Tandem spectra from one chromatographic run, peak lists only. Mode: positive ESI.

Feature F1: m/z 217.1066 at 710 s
#Peak m/z	Intensity
79.945	55
83.049	122
101.060	100
111.044	456
119.160	65
155.070	911
173.081	538
217.105	999

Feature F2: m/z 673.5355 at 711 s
#Peak m/z	Intensity
75.026	999
89.042	26
93.037	61
117.073	329
286.219	208
304.230	105
328.266	89

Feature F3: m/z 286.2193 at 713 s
#Peak m/z	Intensity
75.026	744
131.049	539
133.065	672
153.054	188
154.062	682
161.060	472
167.070	999
180.078	136
191.070	458
193.086	921
199.039	199
209.059	332
211.074	125
213.055	145
225.091	480
226.094	178
242.230	182
253.086	601
254.090	230
255.065	302
255.101	280
286.219	668

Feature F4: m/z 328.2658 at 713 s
#Peak m/z	Intensity
75.026	999
76.025	23
89.042	29
93.037	50
117.073	114
242.229	26
286.219	153
287.220	25
304.229	49

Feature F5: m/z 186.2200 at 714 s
#Peak m/z	Intensity
57.070	103
69.045	999
71.085	43
75.026	500
77.022	51
82.930	26
93.036	38
95.032	31
103.956	104
143.063	482
144.065	52
145.059	335
167.100	745
168.102	255
169.079	53
169.096	62
171.074	29
186.221	485

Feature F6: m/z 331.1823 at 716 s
#Peak m/z	Intensity
62.983	50
73.080	44
75.026	501
76.025	331
76.029	81
77.023	999
91.054	101
149.059	129
187.859	63
281.070	58
288.219	113
291.062	71
306.228	67

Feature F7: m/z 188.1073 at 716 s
#Peak m/z	Intensity
52.055	42
58.015	42
69.045	999
74.888	51
75.026	340
77.022	77
103.963	56
105.953	68
106.905	72
117.905	55
124.038	50
145.059	279
147.931	95
164.156	53
171.074	69
173.084	77
188.108	105

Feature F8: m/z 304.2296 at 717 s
#Peak m/z	Intensity
57.070	24
75.026	207
93.037	22
133.065	85
161.060	24
242.230	81
260.240	35
286.219	999
287.222	140
304.230	431

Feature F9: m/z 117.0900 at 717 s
#Peak m/z	Intensity
59.049	70
70.065	29
72.080	53
73.028	30
74.096	25
75.026	999
76.025	109
77.022	44
89.042	43
89.060	61
93.037	57
117.091	36

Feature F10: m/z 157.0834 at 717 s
#Peak m/z	Intensity
75.026	205
102.091	27
115.964	67
157.083	999

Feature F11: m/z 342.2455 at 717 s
#Peak m/z	Intensity
59.084	35
75.026	999
95.086	47
117.073	164
181.957	41
226.181	58
301.140	297

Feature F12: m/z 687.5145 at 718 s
#Peak m/z	Intensity
63.926	22
75.026	999
89.041	24
93.037	38
117.073	318
226.180	51
256.208	22
286.219	145
304.228	39
328.266	88
354.271	26
462.104	24

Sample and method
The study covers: Bacteria, Fungi
Mass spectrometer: Q Exactive Plus
Preparation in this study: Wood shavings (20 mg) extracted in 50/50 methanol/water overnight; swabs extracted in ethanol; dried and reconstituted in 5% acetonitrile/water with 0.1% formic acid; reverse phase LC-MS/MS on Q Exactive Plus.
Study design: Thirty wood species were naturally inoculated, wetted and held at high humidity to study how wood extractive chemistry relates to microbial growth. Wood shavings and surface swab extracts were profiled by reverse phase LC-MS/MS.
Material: wood shavings extract
Extract: 50% methanol soak
Method: reverse phase LC-MS/MS, Q Exactive Plus
Data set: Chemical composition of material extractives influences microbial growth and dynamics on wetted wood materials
